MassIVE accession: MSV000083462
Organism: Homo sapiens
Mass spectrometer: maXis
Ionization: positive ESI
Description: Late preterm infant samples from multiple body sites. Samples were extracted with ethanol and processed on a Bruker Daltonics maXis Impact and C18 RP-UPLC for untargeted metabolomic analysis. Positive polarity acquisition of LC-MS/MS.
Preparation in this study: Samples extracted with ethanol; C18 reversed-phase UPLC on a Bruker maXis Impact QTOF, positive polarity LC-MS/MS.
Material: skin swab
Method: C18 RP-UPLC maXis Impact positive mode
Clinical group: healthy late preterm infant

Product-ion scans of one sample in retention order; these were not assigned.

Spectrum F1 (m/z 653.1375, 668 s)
# + (up to 10%)
621.4190	563.3782	447.2976	389.2540	233.1781	186.1262	175.1320	166.1282	115.0774	99.0800
# ++ (10 to 50%)
505.3332	338.1102	157.1228	137.1063	117.0925	108.0854
# +++ (over 50%)
337.1069

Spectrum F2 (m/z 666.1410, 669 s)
# ++ (10 to 50%)
622.4187	564.3823	554.3712	496.3331	448.3065	438.7885	429.2952	371.2425	342.2232	331.2122	313.2036	261.1376	233.1793	232.1116	186.1276	157.1042	117.0924	99.0781
# +++ (over 50%)
621.4265	563.3796	505.3349	467.3118	447.2937	438.2877	409.7745	409.2663	389.2531	380.2471

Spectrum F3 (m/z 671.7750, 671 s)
# + (up to 10%)
669.9542	669.7881	669.4639	669.4070	669.3434	668.3458	667.4537	621.4238	423.1882	288.8853	286.8797	247.0496	233.1738	232.1166	157.1268	99.0833
# ++ (10 to 50%)
669.1302	668.7925	667.7934
# +++ (over 50%)
668.4613	668.1250

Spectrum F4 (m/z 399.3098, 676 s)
# + (up to 10%)
324.6536	264.1013
# ++ (10 to 50%)
353.1836	352.6825
# +++ (over 50%)
399.3110

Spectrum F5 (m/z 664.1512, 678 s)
# ++ (10 to 50%)
622.4288	621.4244	603.4139	563.3810	525.3567	496.8319	496.3337	495.2671	467.8106	438.7888	429.2850	409.7653	409.2642	400.2700	380.7495	380.2481	351.2275	342.2219	313.2001	186.1238	175.1329	157.1253	117.0886
# +++ (over 50%)
505.3358	467.3141	447.2985	438.2909	389.2525

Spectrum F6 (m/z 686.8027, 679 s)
# + (up to 10%)
679.4634	621.4158	563.3724	525.3585	505.3326	496.8254	496.3335	447.2937	409.2674	389.2500	380.7478	380.2444	351.2278	337.1041	291.2255	99.0807
# +++ (over 50%)
686.8022

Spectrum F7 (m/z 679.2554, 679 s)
# + (up to 10%)
677.4094	677.1130	563.3723	496.3288	467.8096	467.3058	447.2976	438.2838	409.2639	389.2507	380.2440	313.1994	288.8733	175.1357
# ++ (10 to 50%)
677.4502	676.7839	366.1425	338.1081
# +++ (over 50%)
365.1383	337.1073

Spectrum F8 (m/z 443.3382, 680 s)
# + (up to 10%)
399.2431	354.1836	353.6779	353.1789
# ++ (10 to 50%)
352.6790
# +++ (over 50%)
443.3369

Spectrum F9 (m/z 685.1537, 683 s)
# ++ (10 to 50%)
681.4778	622.4288	621.4191	554.3809	525.3580	506.3364	496.8344	467.8165	438.8004	409.7692	409.2679	389.2532	351.2240	337.1041	322.2000	273.1905	186.1252	157.1221	117.0933	115.0757
# +++ (over 50%)
679.4578	563.3812	505.3366	496.3346	467.3105	447.2945	438.2934	380.2476

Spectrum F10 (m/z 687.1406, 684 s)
# + (up to 10%)
680.4690	679.4645	621.4243	583.3972	563.3804	554.3773	525.8501	525.3522	505.3369	496.8305	496.3331	467.8130	467.3159	448.2980	447.2955	438.7874	438.2886	409.7715	409.2706	389.2544	380.2491	371.2453	337.1090	313.1989	233.1773	175.1282	117.0928
# +++ (over 50%)
687.1384

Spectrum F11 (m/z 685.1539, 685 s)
# ++ (10 to 50%)
583.8956	554.8805	554.3768	487.3257	438.7926	429.2909	409.7649	380.7516	371.2407	342.2225	337.1076	313.2025	215.1440	175.1343	117.0920
# +++ (over 50%)
679.4600	621.4193	563.3784	525.3500	505.3325	496.3296	467.3151	447.2932	438.2914	409.2700	389.2510	380.2511	351.2288

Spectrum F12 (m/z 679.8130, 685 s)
# + (up to 10%)
677.4551	563.3745	554.8751	525.8508	525.3520	496.8291	409.2686	331.2102	233.1749	186.1235
# ++ (10 to 50%)
677.4112	621.4158	505.3318	496.3357	467.8182	467.3164	447.2950	438.7945	438.2867	409.7711	389.2480	380.7509	366.1413	338.1115	337.1061	175.1343	117.0911
# +++ (over 50%)
365.1385

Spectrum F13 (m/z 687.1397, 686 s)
# + (up to 10%)
680.4605	679.4623	622.4267	621.4210	563.3814	554.8792	554.3729	525.8583	525.3491	505.3339	496.8346	496.3310	467.8137	467.3123	447.2947	438.7893	438.2884	409.7693	409.2690	389.2537	380.7525	380.2463	351.2278	342.2243	313.2007	175.1334	117.0931
# +++ (over 50%)
687.1380

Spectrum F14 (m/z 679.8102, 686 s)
# + (up to 10%)
496.3180	371.2419
# ++ (10 to 50%)
677.4587	677.4114	621.4197	563.3746	554.3726	525.8608	525.3487	505.3373	496.8328	467.8126	467.3120	447.2939	438.2919	409.7740	409.2681	389.2506	380.2503	366.1400	338.1137	337.1082	233.1756	186.1264	175.1336	157.1026	117.0915
# +++ (over 50%)
365.1375

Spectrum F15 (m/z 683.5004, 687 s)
# ++ (10 to 50%)
680.4633	554.8748	380.7502	371.2414	366.1406	365.1416	351.2278	337.1028	331.2089	175.1343	157.1228
# +++ (over 50%)
679.4604	621.4207	563.3757	554.3726	525.3522	505.3371	496.8320	496.3293	467.8142	467.3102	447.2978	438.7920	438.2878	409.7689	409.2681	389.2539	380.2502

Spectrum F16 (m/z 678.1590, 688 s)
# + (up to 10%)
583.3946	555.3745	554.3680	496.8352	468.3176	438.7946	409.7712	380.7413	331.2115	117.0925
# ++ (10 to 50%)
621.4182	563.3752	554.8707	525.3536	505.3245	496.3219	467.8113	467.3107	447.2946	438.2925	409.2672	389.2530	380.2481	366.1386	351.2270	338.1107
# +++ (over 50%)
365.1374	337.1047

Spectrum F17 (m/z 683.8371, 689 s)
# ++ (10 to 50%)
680.4667	622.4236	554.8754	554.3749	525.8559	525.3553	438.7938	371.2441	366.1429	351.2267	331.2101	322.2073	313.1974	117.0895
# +++ (over 50%)
679.4625	621.4213	563.3799	505.3374	496.8316	496.3284	467.8106	467.3094	447.2951	438.2927	409.7714	409.2677	389.2530	380.2507

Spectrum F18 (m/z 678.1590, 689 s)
# + (up to 10%)
621.4191	583.4010	563.3731	554.8803	351.2224	350.2178	342.2280	313.2023	288.8828	273.1874
# ++ (10 to 50%)
554.3703	525.3503	505.3386	496.8316	496.3339	467.3143	447.2970	438.7917	438.2879	409.7741	409.2675	389.2534	380.2471	366.1369	337.1072	175.1344	117.0924
# +++ (over 50%)
365.1386

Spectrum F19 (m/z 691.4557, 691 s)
# + (up to 10%)
691.4639	688.8026	687.1432	679.4582	655.3632	621.4239	203.0938	175.1335
# ++ (10 to 50%)
688.4771	687.4753
# +++ (over 50%)
688.1447	687.8071

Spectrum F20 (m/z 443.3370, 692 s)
# + (up to 10%)
441.3184	389.1788	315.1019	115.9624
# +++ (over 50%)
443.3382

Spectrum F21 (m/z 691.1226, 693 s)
# + (up to 10%)
688.7673	687.9042	687.0112	686.8225	563.3734	505.3381	447.2913	209.0332
# ++ (10 to 50%)
688.4774	687.1404
# +++ (over 50%)
688.1409	687.8059	687.4726

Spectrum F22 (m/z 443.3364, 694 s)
# + (up to 10%)
389.1713	333.1062	315.0965	259.0355
# ++ (10 to 50%)
179.0709
# +++ (over 50%)
443.3376

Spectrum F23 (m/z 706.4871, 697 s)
# + (up to 10%)
563.3765	496.3293	439.7812	438.7883	438.2911	409.2683	380.2524	379.2416	351.2247	115.0732
# ++ (10 to 50%)
366.1401
# +++ (over 50%)
706.4842	365.1378

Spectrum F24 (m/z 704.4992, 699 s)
# + (up to 10%)
583.9060	563.3720	525.3541	467.8073	438.7935	409.2602	342.2285	322.2112	313.2005
# ++ (10 to 50%)
679.4765	622.4207	621.4275	583.3917	554.3747	505.3350	496.3317	467.3123	447.2913	438.2852	389.2458	380.2523	371.2437	366.1430	273.1894	175.1334	157.1025	117.0918
# +++ (over 50%)
365.1375

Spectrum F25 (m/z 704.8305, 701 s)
# + (up to 10%)
584.3945	554.3934	525.8546	503.3367	466.3009	437.2880	400.2638	380.7489	351.2232	331.2101
# ++ (10 to 50%)
679.4666	621.4166	564.3944	563.3860	525.3425	505.3319	496.3264	467.3010	447.2937	438.7917	438.2883	409.2645	389.2550	380.2439	366.1439	215.1492	175.1354
# +++ (over 50%)
365.1385

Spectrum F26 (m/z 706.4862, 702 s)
# + (up to 10%)
679.4659	621.4236	583.8954	563.3815	554.3707	526.3550	525.8603	525.3524	505.3333	496.8263	496.3328	467.8109	467.3082	447.2959	438.7926	438.2894	409.7782	409.2679	390.2544	389.2527	380.2484	366.1386	331.2086	322.2081	313.2009	186.1265
# ++ (10 to 50%)
365.1379
# +++ (over 50%)
706.4858

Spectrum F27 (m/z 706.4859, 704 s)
# + (up to 10%)
679.4651	621.4194	563.3763	554.3752	525.8547	525.3516	505.3388	496.8267	496.3293	467.8162	467.3076	447.2958	438.7829	438.2890	409.7682	409.2672	389.2534	380.2433	371.2434	366.1454	365.1396	351.2264	313.1987	233.1760	175.1346	157.1045	117.0925
# +++ (over 50%)
706.4850

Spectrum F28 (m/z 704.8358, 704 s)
# ++ (10 to 50%)
679.4668	621.4199	583.3896	563.3768	525.8564	525.3547	505.3377	503.3186	496.8276	496.3310	467.8132	467.3094	447.2949	438.7916	409.2698	389.2526	380.7403	380.2502	371.2415	331.2081	313.1991	244.1638	186.1246	175.1332	117.0910	115.0735
# +++ (over 50%)
438.2904	365.1386

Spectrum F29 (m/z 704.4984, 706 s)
# ++ (10 to 50%)
680.4664	621.4194	603.4203	583.3929	563.3763	554.3732	525.8516	525.3554	505.3391	496.8313	496.3314	467.8149	447.2922	409.7682	389.2578	380.7446	380.2499	351.2276	313.2036	215.1463	186.1251	175.1349	117.0905
# +++ (over 50%)
679.4632	467.3080	438.2843	409.2677	365.1369

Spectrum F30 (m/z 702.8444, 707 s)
# ++ (10 to 50%)
564.3831	554.8724	554.3719	496.8375	467.8121	380.7481	371.2466	342.2233	331.2103	313.2008	175.1347
# +++ (over 50%)
679.4646	621.4170	563.3805	525.3543	505.3386	496.3315	467.3083	447.2937	438.7894	438.2879	409.7677	409.2690	389.2509	380.2468	365.1363	351.2227	117.0907
